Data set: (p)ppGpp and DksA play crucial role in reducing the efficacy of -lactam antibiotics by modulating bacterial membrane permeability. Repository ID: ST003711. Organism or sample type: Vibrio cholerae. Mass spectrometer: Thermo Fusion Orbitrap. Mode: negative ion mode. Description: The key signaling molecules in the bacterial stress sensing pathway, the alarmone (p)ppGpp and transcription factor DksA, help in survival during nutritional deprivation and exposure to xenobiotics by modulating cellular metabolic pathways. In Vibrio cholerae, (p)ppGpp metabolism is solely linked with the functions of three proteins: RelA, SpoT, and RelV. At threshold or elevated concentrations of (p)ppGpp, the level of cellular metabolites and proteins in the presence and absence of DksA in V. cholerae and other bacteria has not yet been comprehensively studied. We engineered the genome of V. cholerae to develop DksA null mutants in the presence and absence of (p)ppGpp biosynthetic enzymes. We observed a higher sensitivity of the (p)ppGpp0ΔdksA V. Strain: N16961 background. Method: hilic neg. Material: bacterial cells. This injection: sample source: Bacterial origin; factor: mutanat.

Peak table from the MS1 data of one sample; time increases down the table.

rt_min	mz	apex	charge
3.65	229.156	8.8e3	-
3.65	185.994	6.8e3	-
3.65	242.221	5.8e3	-
3.65	211.851	5.7e3	-
3.65	301.936	5.5e3	-
3.65	93.009	5.2e3	-
3.68	362.084	2.8e4	-
3.68	201.968	2.2e4	-
3.68	259.952	2.1e4	-
3.68	188.093	2.0e4	-
3.68	760.431	1.9e4	2
3.68	132.030	1.9e4	-
3.68	261.949	1.4e4	-
3.68	245.975	1.3e4	-
3.68	229.083	1.1e4	-
3.68	185.155	9.1e3	-
3.68	321.904	8.2e3	-
3.68	617.635	6.7e3	-
3.68	265.096	6.7e3	-
3.68	635.607	4.8e3	-
3.71	333.884	4.0e4	-
3.71	297.907	3.0e4	-
3.71	317.910	2.3e4	-
3.71	205.160	2.3e4	-
3.71	231.135	2.0e4	-
3.71	243.978	1.6e4	-
3.71	234.158	9.8e3	-
3.71	164.012	9.0e3	-
3.71	707.542	7.3e3	-
3.71	557.679	6.2e3	-
3.71	283.931	5.8e3	-
3.71	213.038	5.7e3	-
3.71	689.570	5.7e3	-
3.71	559.676	5.4e3	-
3.71	409.814	4.8e3	-
3.74	208.048	9.6e3	-
3.74	95.025	6.2e3	-
3.74	163.076	6.1e3	-
3.77	133.015	5.0e4	-
3.77	188.016	3.0e4	-
3.77	250.145	1.9e4	-
3.77	151.039	1.2e4	-
3.77	211.109	6.7e3	-
3.77	302.172	6.4e3	-
3.77	303.933	6.2e3	-
3.77	416.848	5.0e3	-
3.77	126.020	4.4e3	-
3.80	335.881	3.7e4	-
3.80	762.425	1.6e4	1
3.80	660.457	1.5e4	-
3.80	109.041	1.3e4	-
3.80	248.019	1.3e4	-
3.80	338.156	8.3e3	-
3.80	886.272	6.7e3	-
3.80	786.470	6.6e3	-
3.80	107.036	4.8e3	-
3.80	138.042	4.5e3	-
3.83	736.410	4.7e4	1
3.83	634.446	2.6e4	1
3.83	337.879	1.7e4	-
3.83	810.343	1.5e4	1
3.83	176.056	1.5e4	-
3.83	281.934	1.2e4	-
3.83	225.972	1.1e4	-
3.83	196.048	7.1e3	-
3.83	720.436	6.4e3	-
3.83	266.090	6.3e3	-
3.83	341.745	5.7e3	-
3.86	336.159	1.9e4	-
3.86	760.454	1.4e4	-
3.86	180.016	1.1e4	-
3.86	746.438	7.9e3	-
3.86	521.703	5.5e3	-
3.86	447.770	5.2e3	-
3.86	120.929	5.0e3	-
3.86	85.999	4.3e3	-
3.89	223.975	3.2e4	-
3.89	299.905	2.3e4	-
3.89	234.004	1.5e4	-
3.89	307.936	9.0e3	-
3.89	154.037	8.2e3	-
3.89	687.980	6.8e3	-
3.89	301.902	6.3e3	-
3.89	633.609	6.3e3	-
3.89	709.539	5.0e3	-
3.89	227.165	4.6e3	-
3.92	181.048	2.3e4	-
3.92	319.907	2.1e4	-
3.92	208.001	9.2e3	-
3.92	182.032	8.2e3	-
3.92	160.911	5.7e3	-
3.92	114.056	5.4e3	-
3.92	615.638	5.4e3	-
3.92	164.035	5.1e3	-
3.92	373.837	4.8e3	-
3.92	661.461	4.8e3	-
3.95	389.291	2.5e4	-
3.95	135.045	1.3e4	-
3.95	614.273	1.0e4	2
3.95	136.863	8.5e3	-
3.95	236.079	7.5e3	-
3.95	192.959	6.8e3	-
3.95	884.275	5.8e3	-
3.95	121.039	4.5e3	-
3.95	453.229	4.3e3	-
3.98	134.865	4.0e4	-
3.98	134.866	2.7e4	-
3.98	285.783	1.3e4	-
3.98	167.837	1.1e4	-
3.98	166.835	9.7e3	-
3.98	283.786	9.4e3	-
3.98	613.266	7.5e3	-
3.98	159.030	6.2e3	-
3.98	112.988	4.8e3	-
4.01	467.244	1.5e4	-
4.01	166.051	1.4e4	-
4.01	300.869	8.6e3	-
4.01	761.457	7.2e3	-
4.01	278.862	5.0e3	-
4.01	187.861	4.5e3	-
4.01	140.035	4.4e3	-
4.01	240.798	4.4e3	-
4.04	211.001	4.0e4	-
4.04	126.017	9.2e3	-
4.04	639.524	7.9e3	-
4.04	278.822	6.7e3	-
4.04	189.861	5.2e3	-
4.04	375.248	4.9e3	-
4.04	93.009	4.7e3	-
4.04	100.004	4.3e3	-
4.07	120.928	2.3e4	-
4.07	134.943	1.9e4	-
4.07	108.021	8.7e3	-
4.07	361.713	8.1e3	-
4.07	487.664	7.6e3	-
4.07	343.742	6.4e3	-
4.07	489.661	6.3e3	-
4.07	713.456	5.9e3	-
4.07	583.511	5.2e3	-
4.07	376.799	5.0e3	-
4.10	93.046	5.3e4	-
4.10	135.921	5.0e4	-
4.10	171.139	3.3e4	-
4.10	154.965	1.2e4	-
4.10	279.233	1.2e4	-
4.10	290.841	9.3e3	-
4.10	173.012	9.2e3	-
4.10	382.886	8.0e3	-
4.10	277.992	6.3e3	-
4.10	697.483	6.1e3	-
4.10	448.614	6.0e3	-
4.10	258.819	6.0e3	-
4.10	388.664	5.7e3	-
4.10	85.004	5.6e3	-
4.10	252.970	5.3e3	-
4.10	271.228	5.2e3	-
4.10	225.026	4.4e3	-
4.13	233.155	4.7e4	-
4.13	247.170	4.5e4	1
4.13	250.973	1.3e4	-
4.13	343.000	6.3e3	-
4.13	153.030	5.9e3	-
4.13	213.880	5.7e3	-
4.13	223.029	5.6e3	-
4.13	160.935	5.6e3	-
4.13	491.607	5.6e3	-
4.13	130.996	5.5e3	-
4.13	145.112	4.5e3	-
4.13	302.867	4.5e3	-
4.15	178.044	2.0e4	1
4.15	266.796	1.2e4	-
4.15	314.731	7.9e3	-
4.15	234.999	7.6e3	-
4.15	526.542	5.7e3	-
4.15	250.822	5.7e3	-
4.15	352.755	5.6e3	-
4.15	70.946	5.3e3	-
4.15	155.911	5.3e3	-
4.15	286.854	5.0e3	-
4.15	252.819	4.6e3	-
4.18	268.793	1.1e4	-
4.18	149.045	9.4e3	-
4.18	248.973	9.2e3	-
4.18	598.477	7.8e3	-
4.18	340.729	6.5e3	-
4.18	699.479	6.3e3	-
4.18	199.072	6.1e3	-
4.18	408.947	6.0e3	-
4.18	387.275	5.5e3	-
4.18	276.864	5.1e3	-
4.18	226.816	4.9e3	-
4.18	547.620	4.9e3	-
4.21	137.918	1.7e4	-
4.21	144.045	8.7e3	-
4.21	224.166	8.5e3	-
4.21	187.038	6.4e3	-
4.21	366.770	6.0e3	-
4.21	202.960	5.5e3	-
4.21	93.009	5.5e3	-
4.21	400.836	5.1e3	-
4.21	270.791	5.0e3	-
4.21	263.890	4.9e3	-
4.21	199.098	4.8e3	-
4.21	504.654	4.7e3	-
4.21	187.010	4.7e3	-
4.24	102.957	2.0e4	-
4.24	130.957	1.2e4	-
4.24	276.825	9.2e3	-
4.24	380.889	7.9e3	-
4.24	780.287	7.2e3	-
4.24	141.056	5.7e3	-
4.24	695.485	5.2e3	-
4.27	146.966	2.2e4	-
4.27	219.979	1.5e4	-
4.27	104.954	7.2e3	-
4.27	293.003	6.0e3	-
4.27	567.537	6.0e3	-
4.27	227.165	4.7e3	-
4.30	139.023	3.4e4	-
4.30	674.468	8.4e3	-
4.30	710.349	7.7e3	-
4.30	221.843	6.4e3	-
4.30	676.404	5.3e3	-
4.30	169.877	5.3e3	-
4.30	356.742	5.3e3	-
4.30	146.867	4.3e3	-
4.33	267.074	2.4e4	-
4.33	359.125	2.0e4	-
4.33	162.940	1.1e4	-
4.33	524.544	8.3e3	-
4.33	762.317	8.1e3	-
4.33	637.527	7.1e3	-
4.33	522.547	6.1e3	-
4.33	536.524	5.7e3	-
4.33	344.723	5.3e3	-
4.33	265.866	5.0e3	-
4.33	157.908	4.5e3	-
4.36	243.062	5.2e4	1
4.36	246.073	1.8e4	-
4.36	986.111	1.2e4	-
4.36	357.719	9.4e3	-
4.36	672.410	9.2e3	-
4.36	764.313	8.2e3	-
4.36	206.017	7.4e3	-
4.36	974.131	6.9e3	-
4.36	292.838	6.9e3	-
4.36	694.375	6.1e3	-
4.36	166.836	6.1e3	-
4.36	596.480	4.2e3	-
4.39	152.035	3.4e4	-
4.39	160.061	1.5e4	-
4.39	262.049	1.2e4	-
4.39	135.012	1.1e4	-
4.39	106.041	1.0e4	-
4.39	244.982	9.4e3	-
4.39	192.034	9.3e3	-
4.39	433.649	8.5e3	-
4.39	348.925	6.4e3	-
4.39	766.311	6.1e3	-
4.39	157.051	5.1e3	-
4.39	322.715	4.8e3	-
4.39	314.885	4.5e3	-
4.39	207.139	4.4e3	-
4.42	173.082	3.8e4	-
4.42	129.092	3.3e4	-
4.42	165.023	2.9e4	-
4.42	283.069	2.7e4	-
4.42	238.004	1.8e4	-
4.42	248.033	1.2e4	-
4.42	782.284	8.4e3	-
4.42	93.034	7.7e3	-
4.42	312.734	7.0e3	-
4.42	600.474	6.9e3	-
4.42	970.137	6.8e3	-
4.42	300.086	6.5e3	-
4.42	72.009	6.4e3	-
4.42	102.064	4.9e3	-
4.42	172.142	4.5e3	-
4.42	298.757	4.4e3	-
4.45	259.816	2.2e4	-
4.45	204.020	2.1e4	-
4.45	211.109	8.0e3	-
4.45	219.845	7.8e3	-
4.45	265.096	7.6e3	-
4.45	502.657	6.5e3	-
4.45	282.809	6.3e3	-
4.45	277.015	6.2e3	-
4.45	197.155	4.5e3	-
4.45	187.861	4.4e3	-
4.45	372.690	4.3e3	-
4.48	228.064	2.0e4	-
4.48	178.952	7.8e3	-
4.48	280.812	7.0e3	-
4.48	201.124	6.2e3	-
4.48	222.030	6.1e3	-
4.48	748.340	6.0e3	-
4.48	298.157	5.9e3	-
4.48	155.071	5.5e3	-
4.48	552.498	5.1e3	-
4.48	287.781	4.6e3	-
4.51	132.030	3.6e4	-
4.51	242.985	2.4e4	-
4.51	98.967	1.8e4	-
4.51	229.083	1.2e4	-
4.51	240.002	9.4e3	-
4.51	151.061	9.4e3	-
4.51	984.114	7.2e3	-
4.51	228.987	6.8e3	-
4.51	208.935	6.7e3	-
4.51	106.023	6.5e3	-
4.51	136.997	6.3e3	-
4.51	162.978	6.0e3	-
4.51	778.290	5.8e3	-
4.51	670.413	5.5e3	-
4.51	468.248	5.1e3	-
4.54	131.091	5.0e4	-
4.54	201.968	3.7e4	-
4.54	185.994	2.1e4	-
4.54	214.049	1.7e4	-
4.54	417.322	1.3e4	-
4.54	203.965	1.3e4	-
4.54	164.012	1.1e4	-
4.54	390.295	7.5e3	-
4.57	147.045	2.3e4	-
4.57	173.075	1.2e4	-
4.57	308.099	1.2e4	-
4.57	227.961	8.6e3	-
4.57	187.109	5.4e3	-
4.57	211.134	4.9e3	-
4.60	600.568	9.4e3	-
4.60	604.563	6.5e3	-
4.60	456.698	6.4e3	-
4.63	302.841	4.8e4	-
4.63	376.773	2.6e4	-
4.63	201.997	2.0e4	-
4.63	436.729	2.0e4	-
4.63	450.706	1.7e4	-
4.63	360.799	1.4e4	-
4.63	380.768	1.4e4	-
4.63	608.686	1.0e4	-
4.63	306.835	9.4e3	-
4.63	462.818	8.6e3	-
4.63	530.630	8.1e3	-
4.63	312.869	7.7e3	-
4.63	420.755	6.0e3	-
4.66	346.935	5.3e4	-
4.66	304.838	3.8e4	-
4.66	310.958	3.4e4	-
4.66	117.004	3.1e4	-
4.66	384.891	3.0e4	-
4.66	458.823	3.0e4	-
4.66	117.035	2.9e4	-
4.66	378.770	2.9e4	-
4.66	217.971	2.8e4	-
4.66	238.937	2.7e4	-
4.66	348.932	2.5e4	-
4.66	176.975	2.5e4	-
4.66	286.867	2.5e4	-
4.66	338.817	2.5e4	-
4.66	460.820	2.4e4	-
4.66	230.905	2.1e4	-
4.66	297.083	2.1e4	-
4.66	348.914	2.0e4	-
4.66	400.111	1.9e4	-
4.66	442.849	1.8e4	-
4.66	420.867	1.7e4	-
4.66	288.864	1.7e4	-
4.66	534.753	1.6e4	-
4.66	386.888	1.5e4	-
4.66	252.952	1.4e4	-
4.66	332.940	1.3e4	-
4.66	342.812	1.3e4	-
4.66	235.919	1.2e4	-
4.66	200.981	1.2e4	-
4.66	532.756	1.2e4	-
4.66	414.747	1.1e4	-
4.66	496.779	1.1e4	-
4.66	243.881	1.1e4	-
4.66	154.975	1.1e4	-
4.66	368.917	1.1e4	-
4.66	540.873	1.0e4	-
4.66	498.776	1.0e4	-
4.66	502.917	9.2e3	-
4.66	117.032	8.6e3	-
4.66	480.805	8.4e3	-
4.66	294.984	8.3e3	-
4.66	412.750	8.2e3	-
4.66	482.802	8.1e3	-
4.66	199.022	7.6e3	-
4.66	370.914	7.5e3	-
4.66	514.656	7.1e3	-
4.66	324.840	7.0e3	-
4.66	398.773	6.4e3	-
4.66	416.744	6.4e3	-
4.66	520.776	6.1e3	-
4.66	606.689	5.2e3	-
4.66	163.040	5.0e3	-
4.66	194.947	4.9e3	-
4.69	187.072	4.1e4	-
4.69	216.945	2.1e4	-
